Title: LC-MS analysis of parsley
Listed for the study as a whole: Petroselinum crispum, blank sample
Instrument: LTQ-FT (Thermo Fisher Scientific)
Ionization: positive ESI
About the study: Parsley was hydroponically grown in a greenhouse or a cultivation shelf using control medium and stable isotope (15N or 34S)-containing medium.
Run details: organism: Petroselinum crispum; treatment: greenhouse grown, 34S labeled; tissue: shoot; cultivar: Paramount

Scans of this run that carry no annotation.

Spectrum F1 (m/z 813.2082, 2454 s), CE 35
strong (>30%): 271.1031 433.1112 681.0919
medium (5-30%): 519.1293 565.1880 595.0480 637.1989 651.2300 727.1151

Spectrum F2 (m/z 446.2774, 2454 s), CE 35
strong (>30%): 365.0632
medium (5-30%): 146.9696

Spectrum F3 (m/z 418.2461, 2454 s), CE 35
strong (>30%): 366.1895
medium (5-30%): 383.1119

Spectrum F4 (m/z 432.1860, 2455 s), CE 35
strong (>30%): 229.0419 284.2448 345.2677 361.1940 365.2654 370.3148 371.9203 379.1579 386.4377 410.2360 413.9776 415.2252 417.2522
medium (5-30%): 248.8732

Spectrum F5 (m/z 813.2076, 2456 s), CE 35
strong (>30%): 271.0644 433.0975 681.1257
medium (5-30%): 519.2205 595.0974 637.1761 651.1284 727.0937
weak (<5%): 565.2176

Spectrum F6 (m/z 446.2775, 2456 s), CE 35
strong (>30%): 365.1434
medium (5-30%): 146.9557
weak (<5%): 234.9422

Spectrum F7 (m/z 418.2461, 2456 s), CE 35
strong (>30%): 366.1413
medium (5-30%): 365.3607 383.4589 401.0483

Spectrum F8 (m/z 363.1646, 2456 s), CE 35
strong (>30%): 147.0323 191.0388 235.0307
medium (5-30%): 145.0412 189.0755 232.8703 277.0513
weak (<5%): 321.1216

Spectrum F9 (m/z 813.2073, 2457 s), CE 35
strong (>30%): 271.0719 433.1180 681.1014
medium (5-30%): 519.0710 565.1815 595.0870 637.1715 651.1053 727.0378

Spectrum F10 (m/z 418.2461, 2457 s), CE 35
strong (>30%): 365.6646 366.2787
medium (5-30%): 383.1178 383.8958

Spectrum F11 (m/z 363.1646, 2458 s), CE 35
strong (>30%): 146.9355 234.9426
medium (5-30%): 145.0725 189.0684 191.0398 233.0156 277.1162 321.0641

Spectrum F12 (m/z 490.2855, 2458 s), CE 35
strong (>30%): 473.1863
medium (5-30%): 455.3046

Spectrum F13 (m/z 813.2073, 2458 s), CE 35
strong (>30%): 271.0470 272.1022 433.0864 434.1191 681.1234 682.1409
medium (5-30%): 520.1970 595.0714 596.1483 638.2000 652.1132 728.0687
weak (<5%): 519.1373 727.1672

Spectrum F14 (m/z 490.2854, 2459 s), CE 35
strong (>30%): 473.1666
medium (5-30%): 455.1474

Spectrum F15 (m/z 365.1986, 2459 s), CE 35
strong (>30%): 147.0383 190.9983 234.9115
medium (5-30%): 145.1007 189.0495 232.9832 277.0259
weak (<5%): 321.1581

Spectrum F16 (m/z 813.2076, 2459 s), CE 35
strong (>30%): 271.0421 272.1502 433.0416 434.1954 681.1304 682.1552
medium (5-30%): 519.3103 520.1428 596.1658 638.2742 652.0898 727.3133 728.0989
weak (<5%): 595.1441

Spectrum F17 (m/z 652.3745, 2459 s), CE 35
strong (>30%): 473.1811 474.1697

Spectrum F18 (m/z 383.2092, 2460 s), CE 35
strong (>30%): 207.1684 287.1510 355.2192 365.1988 373.7424
medium (5-30%): 221.1120 227.1961 267.1307 279.0963 298.9904 309.1931 323.1901 351.3488 355.9676

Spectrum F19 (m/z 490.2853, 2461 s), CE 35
strong (>30%): 473.1139
medium (5-30%): 455.2644

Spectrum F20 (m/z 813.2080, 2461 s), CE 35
strong (>30%): 271.0912 272.0459 433.1176 434.1257 682.1730
medium (5-30%): 520.1838 566.1982 596.0572 652.1692 681.2751 728.0858
weak (<5%): 796.0114

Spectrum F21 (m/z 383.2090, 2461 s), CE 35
strong (>30%): 111.0741 156.1827 170.1434 193.1549 195.1226 206.9855 217.0736 240.9449 261.1359 285.2486 306.9519 320.8747 355.2810 365.0828

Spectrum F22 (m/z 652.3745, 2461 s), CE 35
strong (>30%): 473.1687 474.1934

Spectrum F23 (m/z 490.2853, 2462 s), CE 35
strong (>30%): 474.1574
medium (5-30%): 456.0480 473.4920

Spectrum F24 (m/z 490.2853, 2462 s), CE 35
strong (>30%): 474.1883
medium (5-30%): 456.2249 473.5679

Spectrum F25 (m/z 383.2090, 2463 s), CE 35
strong (>30%): 121.1281 207.0810 208.1443 321.2650 333.2390 346.8890 355.1308 365.1215 365.7320 368.4149
medium (5-30%): 166.9756 316.9927 353.2693 354.2292

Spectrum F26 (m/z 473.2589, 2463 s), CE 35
strong (>30%): 235.0270 429.2963 455.0865
medium (5-30%): 147.0626 177.0490 190.8953 221.0230 265.0405 279.0331 295.1699 323.1082 366.9788 411.1491 427.0600

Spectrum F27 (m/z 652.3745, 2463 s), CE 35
strong (>30%): 473.1763 474.2302

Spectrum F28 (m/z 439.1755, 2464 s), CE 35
strong (>30%): 421.2219
medium (5-30%): 289.0676 290.0363 420.2220
weak (<5%): 230.9543

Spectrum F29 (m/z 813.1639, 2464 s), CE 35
strong (>30%): 271.1584 433.1295 565.0582 681.1168
medium (5-30%): 317.1670 359.1370 519.1923 547.1937 595.1696 637.1502 651.2175 727.1449 795.2202
weak (<5%): 607.0453

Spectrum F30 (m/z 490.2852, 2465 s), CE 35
strong (>30%): 474.1238
medium (5-30%): 456.2524

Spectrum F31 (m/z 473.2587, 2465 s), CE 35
strong (>30%): 177.0069 235.0179 279.1172 323.1487 427.1090 455.0687
medium (5-30%): 146.9701 191.0539 221.0573 265.0473 367.1324 371.1924 385.0336 429.2170

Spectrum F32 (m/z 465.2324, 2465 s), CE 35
strong (>30%): 303.0529 447.1234
medium (5-30%): 171.1501 267.0728 284.9413 301.9124 345.2670 369.1334 392.3907 399.2314 423.1591 429.2171 437.2766 448.0624

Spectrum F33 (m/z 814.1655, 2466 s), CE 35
strong (>30%): 271.0667 272.0761 433.0724 434.0843 566.2178 681.3740 682.1729
medium (5-30%): 317.1312 565.0964 596.2026 638.1198 652.2189 728.0966 796.2427

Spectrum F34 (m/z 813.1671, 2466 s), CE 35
strong (>30%): 565.0691
medium (5-30%): 271.0760 317.1685 359.0757 433.0854 547.1635 607.1177 681.1050 795.1856
weak (<5%): 727.1050

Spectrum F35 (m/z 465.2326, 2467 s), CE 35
strong (>30%): 303.1113 447.1064
medium (5-30%): 171.0378 301.1269 302.1770 315.0976 326.9787 345.2019 349.3417 369.1960 399.0602 423.2380 429.1346 448.2149

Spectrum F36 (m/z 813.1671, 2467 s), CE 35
strong (>30%): 271.0624 272.0928 433.0939 434.1165 565.0864 566.0806 682.2431
medium (5-30%): 317.0942 318.1495 548.1883 596.1210 681.0826 728.1544 796.0827

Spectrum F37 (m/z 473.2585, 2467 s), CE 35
strong (>30%): 190.9516 235.0543 279.1230 323.1230 427.0938 429.1987 455.0749
medium (5-30%): 146.9693 176.9586 207.1133 221.0520 265.0789 367.0414 385.1897

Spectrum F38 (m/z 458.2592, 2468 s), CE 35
strong (>30%): 279.1697

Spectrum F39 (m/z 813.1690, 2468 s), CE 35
strong (>30%): 565.0674
medium (5-30%): 271.1596 317.1354 359.1431 433.1273 547.1866 607.1452 681.1552 795.0656

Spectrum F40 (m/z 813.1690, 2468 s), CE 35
strong (>30%): 271.1741 434.1636 565.2631 566.2165 682.1096
medium (5-30%): 272.1573 317.1583 318.1389 360.1562 433.0822 548.2274 681.0720 728.1777 796.0633

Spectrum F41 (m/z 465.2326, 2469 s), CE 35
strong (>30%): 303.2214 447.1476
medium (5-30%): 170.9868 267.2733 321.2225 345.2713 349.1718 369.2276 406.1831 411.3782 421.3548 422.4412 423.3386 429.3528

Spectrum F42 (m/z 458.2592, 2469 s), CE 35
strong (>30%): 279.1001

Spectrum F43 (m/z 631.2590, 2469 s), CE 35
strong (>30%): 613.1713
medium (5-30%): 251.1734 315.3414 447.8214 450.9331 455.4800 499.1653 541.2280 556.1624 585.4058 587.4037 595.2308 612.5352 614.2861

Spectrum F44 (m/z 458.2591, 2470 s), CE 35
strong (>30%): 279.0970

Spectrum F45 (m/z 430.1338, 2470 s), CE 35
strong (>30%): 395.0380 412.8805
medium (5-30%): 147.0844 249.1958 267.1920 275.1646 300.8429 332.7910 371.1062 385.4316 386.4101 411.2713 412.2615
weak (<5%): 232.0688

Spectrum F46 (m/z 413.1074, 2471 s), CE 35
strong (>30%): 251.1754 369.3976 394.4738 395.2308
medium (5-30%): 167.0930 207.0250 222.8217 319.1401 327.1774 338.1094 339.1127 349.1727 371.0343 384.9471

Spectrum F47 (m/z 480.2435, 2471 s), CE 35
strong (>30%): 444.3603 462.4708
medium (5-30%): 317.2640 318.1625 324.1544 341.0269 351.3113 405.2502 434.2460 436.1915 438.1732 445.3518 461.8694 463.4420

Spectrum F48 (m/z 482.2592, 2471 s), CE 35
strong (>30%): 303.2437 321.1819 447.2558 465.1199 465.9968
medium (5-30%): 170.9159 285.1984 332.2238 333.3297 345.2443 410.3940 439.2269 455.4743 473.8030

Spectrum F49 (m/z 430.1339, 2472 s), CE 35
strong (>30%): 395.0072 412.2113
medium (5-30%): 147.1404 203.0876 212.7889 266.2935 267.0289 367.0395 368.2608 383.3672 385.1085 387.3266 401.2115 413.1362

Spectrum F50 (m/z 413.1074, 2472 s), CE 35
strong (>30%): 369.3896 395.3295
medium (5-30%): 209.1001 232.0446 233.1337 293.1602 307.2218 308.0744 349.3138 370.3196 385.3470 394.0639 396.8564 402.8295

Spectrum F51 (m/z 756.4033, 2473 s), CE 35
strong (>30%): 541.0286
medium (5-30%): 234.9436 278.9850 498.9548 702.8018
weak (<5%): 323.0667 367.0887

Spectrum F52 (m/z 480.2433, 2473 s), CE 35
strong (>30%): 445.0851 462.2533
medium (5-30%): 155.0339 283.1457 318.2835 330.9799 351.2413 406.3786 434.1538 436.2180 438.1665 444.3062 463.3646 471.4695

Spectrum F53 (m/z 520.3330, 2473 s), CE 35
strong (>30%): 503.1951

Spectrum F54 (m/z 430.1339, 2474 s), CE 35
strong (>30%): 394.9409 412.7825
medium (5-30%): 377.1385

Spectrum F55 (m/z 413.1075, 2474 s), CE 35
strong (>30%): 394.4174 395.3871
medium (5-30%): 159.0544 175.0137 203.0995 248.9822 251.1668 260.2758 299.0139 369.3314 370.4204 372.2903 381.1635 398.3951

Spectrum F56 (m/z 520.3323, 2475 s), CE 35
strong (>30%): 503.2131

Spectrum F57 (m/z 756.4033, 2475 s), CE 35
strong (>30%): 541.0923
medium (5-30%): 235.0543 278.9245 499.0468 703.0657

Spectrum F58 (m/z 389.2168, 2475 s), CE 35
strong (>30%): 371.1164
medium (5-30%): 160.0425 188.9413 227.0744 266.2153 269.0526 293.2366 329.1016 339.3234 343.2250 345.0726 357.1176 361.1161 380.1897

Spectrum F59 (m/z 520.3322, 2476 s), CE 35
strong (>30%): 503.1891

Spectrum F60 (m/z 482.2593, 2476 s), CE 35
strong (>30%): 350.2268 464.1065 464.7574
medium (5-30%): 155.1774 301.9546 303.0430 305.0388 320.1460 332.9656 341.1578 392.0266 401.0327 437.3636 446.3729

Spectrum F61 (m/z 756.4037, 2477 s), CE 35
strong (>30%): 541.1238
medium (5-30%): 234.9367 279.0043 322.9461 499.1102 702.9699
weak (<5%): 367.0306

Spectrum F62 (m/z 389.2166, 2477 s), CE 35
strong (>30%): 227.0608 300.2761 343.3090 345.3669 357.1343 371.0944
medium (5-30%): 152.1412 328.3134 331.4032 339.2953 342.6974 346.3458 348.1160 348.8657

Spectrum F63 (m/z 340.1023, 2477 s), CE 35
strong (>30%): 207.0098
medium (5-30%): 230.9715 304.8775

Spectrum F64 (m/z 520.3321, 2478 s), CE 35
strong (>30%): 504.1737

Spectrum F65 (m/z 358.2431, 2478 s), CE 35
strong (>30%): 341.1708

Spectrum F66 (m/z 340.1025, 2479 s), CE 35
strong (>30%): 206.9542
medium (5-30%): 230.9532 304.9610

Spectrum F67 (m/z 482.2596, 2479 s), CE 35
strong (>30%): 303.1173 464.2663
medium (5-30%): 267.1537 285.1237 340.9052 350.4140 358.8766 361.0617 393.1614 419.4625 428.9885 438.4051 446.9326 465.2824

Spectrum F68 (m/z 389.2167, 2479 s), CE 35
strong (>30%): 359.3780 371.2055
medium (5-30%): 148.8313 181.1984 189.1293 209.1100 227.1023 299.2240 327.2818 343.1154 344.4084 354.0652 357.2248 371.9362

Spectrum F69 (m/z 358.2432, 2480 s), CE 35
strong (>30%): 341.1154

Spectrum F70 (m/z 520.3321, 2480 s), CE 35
strong (>30%): 504.2776
medium (5-30%): 503.6593

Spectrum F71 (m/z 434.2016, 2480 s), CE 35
strong (>30%): 259.0769 391.1649 416.1571
medium (5-30%): 155.0481 172.2173 278.9743 285.2700 295.2365 315.0859 318.1313 332.1684 392.1463 404.2891 415.2231

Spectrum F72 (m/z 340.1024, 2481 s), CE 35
strong (>30%): 207.0201
medium (5-30%): 304.8223

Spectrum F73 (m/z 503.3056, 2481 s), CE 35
strong (>30%): 177.0939 221.0491 255.1757 459.1836
medium (5-30%): 218.9865 227.1848 265.0694 283.1360 309.0801 353.2159 371.3283 397.2701 415.2596 485.2507

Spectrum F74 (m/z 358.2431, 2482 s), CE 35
strong (>30%): 341.1750

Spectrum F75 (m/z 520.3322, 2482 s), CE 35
strong (>30%): 503.2451 504.2275

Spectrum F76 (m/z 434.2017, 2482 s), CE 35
strong (>30%): 254.7368 258.8025 284.9121 294.9821
medium (5-30%): 132.8471 171.1610 189.0134 201.0021 219.0125 240.8801 258.0039 415.8776 416.8006 419.1240

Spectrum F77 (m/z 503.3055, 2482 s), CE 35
strong (>30%): 176.9793 255.1166 459.2470
medium (5-30%): 221.0107 227.1608 264.9483 309.1850 353.0898 371.2934 397.0729 415.3059 485.1165
weak (<5%): 174.9891 327.3250

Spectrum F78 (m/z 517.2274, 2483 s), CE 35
strong (>30%): 385.0950
medium (5-30%): 223.1234 355.2076 499.2374

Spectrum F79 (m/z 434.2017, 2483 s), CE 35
strong (>30%): 189.1290 255.0527 258.8212 285.0188 295.0419
medium (5-30%): 133.0359 201.0094 219.0015 241.0438 254.2741 258.1329 302.0218 416.2133 416.8163

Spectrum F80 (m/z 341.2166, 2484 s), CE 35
strong (>30%): 102.9656 133.0795 146.9965 176.9810 207.0246 208.0437
medium (5-30%): 190.8592 221.0367 234.9449 253.2405 265.1011 297.1403 304.8450 323.1287

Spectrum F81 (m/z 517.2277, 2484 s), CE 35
strong (>30%): 385.2009
medium (5-30%): 223.1672
weak (<5%): 499.1274

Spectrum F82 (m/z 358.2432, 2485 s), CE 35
strong (>30%): 342.1874
medium (5-30%): 340.9879

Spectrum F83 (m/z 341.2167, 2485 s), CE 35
strong (>30%): 103.0059 132.9959 147.0523 177.0324 207.0060 208.0532
medium (5-30%): 190.9681 221.0975 234.8848 253.1849 265.0186 297.1094 304.9236 323.2820

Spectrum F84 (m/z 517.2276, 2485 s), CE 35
strong (>30%): 385.1410
medium (5-30%): 223.0078 499.2338
weak (<5%): 355.2604

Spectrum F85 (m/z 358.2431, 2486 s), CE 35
strong (>30%): 342.1714
medium (5-30%): 341.3622

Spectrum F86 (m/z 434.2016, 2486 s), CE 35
strong (>30%): 391.2194
medium (5-30%): 258.7328 270.9692 349.1719 392.2504 417.1385
weak (<5%): 227.0406 417.9251

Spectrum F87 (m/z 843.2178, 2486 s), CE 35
strong (>30%): 301.0891 463.0701 549.1940 681.0679 711.0645
medium (5-30%): 258.1124 286.1058 625.0115 757.1438
weak (<5%): 595.1721 666.9815

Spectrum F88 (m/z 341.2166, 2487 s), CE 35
strong (>30%): 102.9104 133.0196 147.0830 176.9573 207.0681 208.0187
medium (5-30%): 190.9614 221.0563 235.0117 253.1216 264.9438 297.0967 304.9044 322.9449

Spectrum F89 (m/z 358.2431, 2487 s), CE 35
strong (>30%): 342.1170

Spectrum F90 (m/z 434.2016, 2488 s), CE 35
strong (>30%): 391.2134
medium (5-30%): 187.0403 254.8691 255.8344 258.8343 285.9869 296.0778 349.2057 417.0158
weak (<5%): 259.8115 271.0406 295.3134

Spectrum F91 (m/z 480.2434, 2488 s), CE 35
strong (>30%): 168.9949 301.1511 330.8205 462.2552
medium (5-30%): 151.0588 237.1452 248.8173 282.8274 294.9405 318.1392 330.2180 359.1355 423.2055 445.1582
